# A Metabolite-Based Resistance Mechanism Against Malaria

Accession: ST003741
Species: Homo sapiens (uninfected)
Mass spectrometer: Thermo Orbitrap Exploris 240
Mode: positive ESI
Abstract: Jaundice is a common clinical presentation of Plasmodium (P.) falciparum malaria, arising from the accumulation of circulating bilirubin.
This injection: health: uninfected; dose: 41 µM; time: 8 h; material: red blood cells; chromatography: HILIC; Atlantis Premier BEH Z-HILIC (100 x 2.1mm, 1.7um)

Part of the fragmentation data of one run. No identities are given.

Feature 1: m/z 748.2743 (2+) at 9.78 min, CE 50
283.0714, 1.00
1476.9233, 0.58

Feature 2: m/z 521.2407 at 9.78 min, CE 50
283.0695, 1.00

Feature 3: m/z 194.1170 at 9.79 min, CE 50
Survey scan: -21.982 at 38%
58.0652, 0.27
83.9382, 0.07
107.0494, 0.23
135.0440, 1.00
194.1170, 0.60

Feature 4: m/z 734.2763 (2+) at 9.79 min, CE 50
176.0132, 0.75
212.0246, 0.69
228.4312, 1.00
242.0765, 0.73
254.9412, 0.70
1366.2893, 0.79

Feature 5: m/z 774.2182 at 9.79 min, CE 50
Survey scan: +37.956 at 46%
101.8737, 0.10
299.0435, 1.00
315.0319, 0.10
318.2883, 0.11
537.1349, 0.16

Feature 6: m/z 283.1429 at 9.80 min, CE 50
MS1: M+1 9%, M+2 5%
79.1382, 0.24
240.1078, 0.61
241.1034, 1.00

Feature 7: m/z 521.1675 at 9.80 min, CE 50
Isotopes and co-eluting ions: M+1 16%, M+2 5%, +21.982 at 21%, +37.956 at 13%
180.0210, 0.04
217.0569, 0.04
242.1226, 0.05
254.3080, 0.05
283.0694, 1.00

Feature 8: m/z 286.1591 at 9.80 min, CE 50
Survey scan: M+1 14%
53.6582, 0.59
65.0080, 0.62
84.2136, 0.64
94.9751, 0.59
172.3824, 0.65
241.1032, 1.00

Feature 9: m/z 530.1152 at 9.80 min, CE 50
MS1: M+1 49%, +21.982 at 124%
75.7885, 1.00
94.8743, 0.85
215.5528, 0.87

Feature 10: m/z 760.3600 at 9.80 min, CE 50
211.5111, 0.63
283.0713, 1.00
334.1197, 0.78

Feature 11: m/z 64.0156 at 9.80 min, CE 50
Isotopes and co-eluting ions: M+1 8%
40.8772, 0.75
41.6973, 0.78
43.6636, 0.99
44.2117, 0.85
45.5044, 0.78
46.0373, 1.00
47.6702, 0.73
47.9831, 0.77
48.2382, 0.80
50.9547, 0.74
51.4805, 0.70
51.5953, 0.76
53.3417, 0.84
55.0756, 0.80
55.4473, 0.69
55.7309, 0.73
56.0201, 0.70
56.1929, 0.89
56.4719, 0.77
58.7027, 0.73
60.6190, 0.73
61.9858, 0.87

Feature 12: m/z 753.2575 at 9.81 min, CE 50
94.1810, 0.97
134.5459, 0.83
204.8298, 0.99
584.4653, 1.00

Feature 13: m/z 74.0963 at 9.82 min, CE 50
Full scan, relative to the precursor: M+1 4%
46.0651, 0.11
74.0964, 1.00

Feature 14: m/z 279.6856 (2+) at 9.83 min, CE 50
70.0651, 0.23
71.0026, 0.14
84.0810, 0.39
120.0810, 0.48
129.1114, 0.15
144.0316, 0.18
146.0891, 0.15
183.1498, 0.33
195.1478, 0.16
206.1519, 0.56
279.6871, 1.00

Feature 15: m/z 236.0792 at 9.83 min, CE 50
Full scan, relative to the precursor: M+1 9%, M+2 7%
93.2853, 1.00

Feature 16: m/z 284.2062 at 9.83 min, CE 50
97.4707, 0.25
126.9242, 0.26
197.1839, 0.28
239.1068, 1.00
264.5298, 0.23

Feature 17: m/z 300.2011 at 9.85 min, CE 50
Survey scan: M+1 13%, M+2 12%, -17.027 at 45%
56.0210, 0.98
72.9974, 0.99
89.0603, 1.00
199.8377, 0.88
286.7372, 0.94

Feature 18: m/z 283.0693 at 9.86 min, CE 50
71.3276, 0.24
72.2962, 0.22
80.2960, 0.25
80.9596, 0.25
94.2151, 0.27
172.7701, 0.24
215.5505, 0.27
239.1065, 1.00
266.4424, 0.24
283.0706, 0.42

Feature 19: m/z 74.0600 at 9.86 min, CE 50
46.0651, 1.00
74.0600, 0.05

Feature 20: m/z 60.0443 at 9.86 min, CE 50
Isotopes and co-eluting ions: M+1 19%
42.0337, 0.03
43.0178, 0.36
60.0443, 1.00

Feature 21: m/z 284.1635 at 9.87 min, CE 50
50.6688, 0.79
75.5099, 0.83
85.7456, 0.81
104.7675, 0.84
134.7579, 0.77
168.8611, 0.85
215.0186, 0.85
239.1056, 1.00

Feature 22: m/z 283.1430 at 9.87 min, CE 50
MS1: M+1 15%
89.0594, 0.51
138.9893, 0.33
141.1873, 0.44
166.9423, 0.30
175.2138, 0.34
228.2763, 0.35
239.1058, 1.00

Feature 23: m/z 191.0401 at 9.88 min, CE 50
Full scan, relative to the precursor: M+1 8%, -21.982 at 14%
45.2605, 0.20
45.8138, 0.25
68.4311, 0.21
69.5843, 0.20
72.4794, 0.22
81.5124, 0.22
94.1872, 0.23
102.7880, 0.25
105.9632, 0.24
107.3284, 0.21
129.1028, 0.20
135.2025, 0.21
191.0405, 1.00

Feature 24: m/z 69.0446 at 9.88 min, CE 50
57.6746, 0.11
69.0448, 1.00

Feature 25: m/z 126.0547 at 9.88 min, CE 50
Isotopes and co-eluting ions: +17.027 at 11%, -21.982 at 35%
108.0445, 1.00
126.0550, 0.46

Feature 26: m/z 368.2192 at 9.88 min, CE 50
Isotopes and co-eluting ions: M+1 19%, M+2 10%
67.0648, 0.89
81.0141, 0.84
133.9859, 0.75
139.0927, 1.00
236.1088, 0.81
353.0009, 0.97

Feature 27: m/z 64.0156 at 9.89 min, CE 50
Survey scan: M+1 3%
54.6345, 1.00
58.2053, 1.00

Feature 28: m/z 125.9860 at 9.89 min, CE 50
51.8635, 0.13
58.3705, 0.14
59.7490, 0.16
83.0553, 0.15
96.2114, 0.14
108.0443, 1.00

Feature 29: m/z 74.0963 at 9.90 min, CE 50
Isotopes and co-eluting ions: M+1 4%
46.0650, 0.11
74.0963, 1.00

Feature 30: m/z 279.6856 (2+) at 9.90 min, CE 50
60.0808, 0.18
70.0654, 0.16
84.0807, 0.19
120.0814, 0.20
127.7071, 0.13
183.1481, 0.23
206.1522, 0.53
279.6863, 1.00
290.0122, 0.15
349.8982, 0.15
559.7865, 0.15
